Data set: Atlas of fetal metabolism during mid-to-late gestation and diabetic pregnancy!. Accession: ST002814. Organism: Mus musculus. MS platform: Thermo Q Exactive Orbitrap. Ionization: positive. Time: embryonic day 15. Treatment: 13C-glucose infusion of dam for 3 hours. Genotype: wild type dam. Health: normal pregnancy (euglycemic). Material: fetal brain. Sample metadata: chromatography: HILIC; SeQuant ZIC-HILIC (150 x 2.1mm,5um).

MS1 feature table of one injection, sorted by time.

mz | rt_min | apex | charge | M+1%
239.9319 | 18.58 | 4.6e3 | - | -
104.0989 | 18.58 | 4.3e3 | - | -
164.1280 | 18.58 | 3.7e3 | - | -
128.9535 | 18.64 | 7.6e4 | - | -
268.8928 | 18.64 | 1.0e4 | - | -
212.0732 | 18.64 | 8.8e3 | - | -
234.9174 | 18.64 | 7.0e3 | - | -
406.8865 | 18.64 | 6.5e3 | - | -
300.2010 | 18.64 | 3.9e3 | - | -
370.2325 | 18.64 | 3.8e3 | - | -
216.1592 | 18.64 | 3.7e3 | - | -
164.9298 | 18.70 | 1.3e4 | - | -
212.0779 | 18.70 | 7.4e3 | - | -
384.9044 | 18.70 | 6.3e3 | - | -
106.9718 | 18.70 | 5.8e3 | - | -
220.9248 | 18.70 | 4.9e3 | - | -
203.9555 | 18.76 | 2.8e4 | - | -
223.9539 | 18.76 | 7.7e3 | - | -
206.9434 | 18.76 | 7.5e3 | - | -
198.9615 | 18.76 | 7.5e3 | - | -
362.8969 | 18.76 | 7.1e3 | - | -
144.0428 | 18.76 | 6.7e3 | - | -
462.1451 | 18.76 | 4.4e3 | - | -
186.9438 | 18.82 | 4.3e4 | - | -
286.2007 | 18.82 | 4.2e3 | - | -
298.9210 | 18.82 | 4.2e3 | - | -
220.1772 | 18.82 | 3.6e3 | - | -
186.0452 | 18.88 | 3.8e3 | - | -
188.9413 | 18.94 | 6.5e3 | - | -
180.9639 | 18.94 | 5.3e3 | - | -
160.1079 | 18.94 | 4.0e3 | - | -
140.9713 | 19.00 | 2.3e4 | - | -
179.0103 | 19.00 | 4.9e3 | - | -
240.1702 | 19.00 | 4.2e3 | - | -
169.0857 | 19.00 | 4.0e3 | - | -
202.9214 | 19.05 | 3.8e4 | - | -
142.9479 | 19.05 | 2.3e4 | - | -
340.9149 | 19.05 | 1.6e4 | - | -
296.0506 | 19.05 | 5.5e3 | - | -
189.1229 | 19.05 | 3.9e3 | - | -
458.8842 | 19.05 | 3.7e3 | - | -
288.1950 | 19.05 | 3.3e3 | - | -
91.0540 | 19.05 | 3.3e3 | - | -
219.9825 | 19.11 | 3.3e4 | - | -
162.0704 | 19.11 | 1.1e4 | - | -
126.0526 | 19.11 | 6.1e3 | - | -
405.1986 | 19.11 | 4.3e3 | - | -
104.0428 | 19.11 | 4.2e3 | - | -
100.0396 | 19.11 | 4.2e3 | - | -
370.2327 | 19.11 | 3.9e3 | - | -
212.1259 | 19.17 | 3.6e4 | - | -
218.9483 | 19.17 | 1.7e4 | - | -
262.9377 | 19.17 | 6.9e3 | - | -
242.9990 | 19.17 | 5.4e3 | - | -
419.8917 | 19.17 | 4.1e3 | - | -
212.1779 | 19.23 | 5.3e4 | - | -
212.0098 | 19.23 | 2.8e4 | - | -
76.0399 | 19.23 | 2.5e4 | - | -
296.9254 | 19.23 | 2.0e4 | - | -
212.1148 | 19.23 | 9.7e3 | - | -
212.1384 | 19.23 | 9.3e3 | - | -
228.9504 | 19.23 | 8.8e3 | - | -
292.9074 | 19.23 | 5.4e3 | - | -
171.1722 | 19.23 | 5.0e3 | - | -
143.0107 | 19.23 | 4.4e3 | - | -
104.0990 | 19.23 | 4.3e3 | - | -
330.2012 | 19.23 | 3.6e3 | - | -
143.0394 | 19.29 | 1.4e5 | - | -
212.0132 | 19.29 | 5.3e4 | - | -
118.1000 | 19.29 | 5.4e3 | - | -
545.9976 | 19.29 | 4.7e3 | - | -
161.9985 | 19.29 | 4.6e3 | - | -
171.0533 | 19.29 | 4.5e3 | - | -
239.1485 | 19.29 | 4.3e3 | - | -
138.0661 | 19.29 | 3.7e3 | - | -
212.1203 | 19.35 | 6.4e3 | - | -
258.9279 | 19.35 | 5.3e3 | - | -
161.0919 | 19.35 | 4.0e3 | - | -
118.0727 | 19.41 | 6.4e3 | - | -
268.1032 | 19.41 | 4.1e3 | - | -
171.0885 | 19.46 | 4.7e3 | - | -
212.1751 | 19.53 | 5.2e4 | - | -
120.9723 | 19.53 | 4.3e4 | - | -
297.9594 | 19.53 | 2.7e4 | - | -
113.0712 | 19.53 | 3.9e3 | - | -
217.9496 | 19.59 | 8.0e3 | - | -
223.9798 | 19.59 | 5.2e3 | - | -
150.0265 | 19.59 | 4.1e3 | - | -
224.9410 | 19.59 | 4.0e3 | - | -
160.1079 | 19.59 | 3.7e3 | - | -
330.2013 | 19.59 | 3.6e3 | - | -
212.0556 | 19.64 | 1.9e4 | - | -
335.9062 | 19.64 | 5.0e3 | - | -
206.1022 | 19.64 | 4.0e3 | - | -
253.9663 | 19.64 | 3.9e3 | - | -
195.0050 | 19.64 | 3.8e3 | - | -
397.9064 | 19.64 | 3.6e3 | - | -
165.0673 | 19.70 | 1.7e4 | - | -
275.9774 | 19.70 | 5.6e3 | - | -
198.0073 | 19.70 | 3.3e3 | - | -
212.0623 | 19.76 | 4.6e4 | - | -
240.0476 | 19.76 | 6.6e3 | - | -
278.9274 | 19.76 | 4.4e3 | - | -
112.0508 | 19.76 | 4.2e3 | - | -
355.9452 | 19.76 | 3.9e3 | - | -
185.1534 | 19.76 | 3.5e3 | - | -
259.9622 | 19.82 | 7.7e3 | - | -
178.9928 | 19.82 | 3.7e3 | - | -
188.0917 | 19.88 | 4.6e3 | - | -
237.0008 | 19.88 | 4.3e3 | - | -
292.9073 | 19.88 | 3.9e3 | - | -
298.9210 | 19.88 | 3.9e3 | - | -
117.0912 | 19.88 | 3.9e3 | - | -
90.1111 | 19.93 | 7.4e3 | - | -
299.9556 | 19.93 | 4.3e3 | - | -
161.0499 | 19.93 | 4.3e3 | - | -
118.0907 | 19.93 | 3.4e3 | - | -
203.0063 | 19.99 | 1.1e4 | - | -
171.1202 | 20.05 | 4.0e3 | - | -
201.9727 | 20.11 | 6.3e3 | - | -
118.1007 | 20.11 | 6.3e3 | - | -
447.3457 | 20.11 | 3.9e3 | - | -
189.1228 | 20.11 | 3.8e3 | - | -
212.0587 | 20.17 | 3.9e4 | - | -
212.1177 | 20.17 | 7.7e3 | - | -
216.1228 | 20.17 | 4.4e3 | - | -
186.0452 | 20.17 | 4.1e3 | - | -
216.0476 | 20.22 | 1.2e4 | - | -
177.9934 | 20.22 | 7.0e3 | - | -
274.9932 | 20.28 | 2.7e4 | - | -
437.8978 | 20.28 | 6.9e3 | - | -
321.9118 | 20.28 | 5.9e3 | - | -
300.1939 | 20.28 | 4.7e3 | - | -
419.8911 | 20.28 | 3.5e3 | - | -
142.0516 | 20.34 | 7.4e3 | - | -
199.0141 | 20.34 | 4.6e3 | - | -
225.1225 | 20.34 | 4.3e3 | - | -
212.1772 | 20.40 | 5.1e4 | - | -
251.9776 | 20.40 | 2.3e4 | - | -
120.0237 | 20.40 | 1.4e4 | - | -
245.0194 | 20.40 | 1.0e4 | - | -
359.9211 | 20.40 | 9.6e3 | - | -
239.1485 | 20.40 | 4.8e3 | - | -
112.0507 | 20.40 | 3.8e3 | - | -
89.1078 | 20.45 | 1.5e5 | - | -
72.0814 | 20.45 | 3.4e4 | - | -
284.2940 | 20.45 | 3.0e3 | - | -
212.0779 | 20.51 | 9.8e3 | - | -
175.9898 | 20.51 | 3.1e3 | - | -
277.9569 | 20.57 | 1.3e4 | - | -
400.8813 | 20.57 | 3.6e3 | - | -
212.1392 | 20.63 | 9.9e3 | - | -
319.9290 | 20.63 | 5.4e3 | - | -
126.0526 | 20.63 | 3.7e3 | - | -
150.0265 | 20.63 | 3.5e3 | - | -
250.9937 | 20.69 | 4.4e4 | - | -
198.0007 | 20.69 | 3.6e4 | - | -
222.9458 | 20.69 | 8.3e3 | - | -
188.0241 | 20.69 | 5.0e3 | - | -
288.1951 | 20.69 | 3.7e3 | - | -
167.1469 | 20.69 | 3.5e3 | - | -
274.9588 | 20.75 | 7.5e3 | - | -
375.9243 | 20.75 | 7.3e3 | - | -
133.0971 | 20.81 | 1.8e4 | - | -
453.9019 | 20.81 | 8.6e3 | - | -
304.9859 | 20.81 | 5.4e3 | - | -
199.9957 | 20.86 | 2.3e4 | - | -
212.1247 | 20.86 | 1.9e4 | - | -
180.0616 | 20.86 | 9.0e3 | - | -
174.0131 | 20.86 | 8.4e3 | - | -
282.9246 | 20.86 | 6.4e3 | - | -
251.9928 | 20.86 | 5.6e3 | - | -
198.0164 | 20.86 | 5.1e3 | - | -
415.9152 | 20.86 | 4.5e3 | - | -
101.0600 | 20.86 | 4.1e3 | - | -
212.0627 | 20.93 | 4.3e4 | - | -
274.9434 | 20.93 | 1.6e4 | - | -
180.0025 | 20.93 | 9.2e3 | - | -
253.9661 | 20.93 | 4.3e3 | - | -
220.1772 | 20.93 | 4.1e3 | - | -
254.0632 | 20.93 | 4.1e3 | - | -
421.3210 | 20.93 | 4.0e3 | - | -
119.0397 | 20.98 | 1.3e5 | - | -
273.9594 | 20.98 | 5.5e4 | - | -
195.9826 | 20.98 | 3.4e4 | - | -
142.0054 | 20.98 | 2.3e4 | - | -
145.0187 | 20.98 | 1.9e4 | - | -
233.9672 | 20.98 | 1.8e4 | - | -
215.9732 | 20.98 | 1.6e4 | - | -
196.9667 | 20.98 | 1.1e4 | - | -
218.9839 | 20.98 | 8.5e3 | - | -
140.0210 | 20.98 | 7.3e3 | - | -
102.0132 | 20.98 | 7.2e3 | - | -
104.0989 | 20.98 | 4.2e3 | - | -
111.0807 | 20.98 | 3.8e3 | - | -
294.0245 | 21.04 | 7.7e3 | - | -
118.1003 | 21.04 | 5.4e3 | - | -
135.0803 | 21.04 | 4.9e3 | - | -
142.1226 | 21.04 | 4.3e3 | - | -
195.0050 | 21.04 | 4.2e3 | - | -
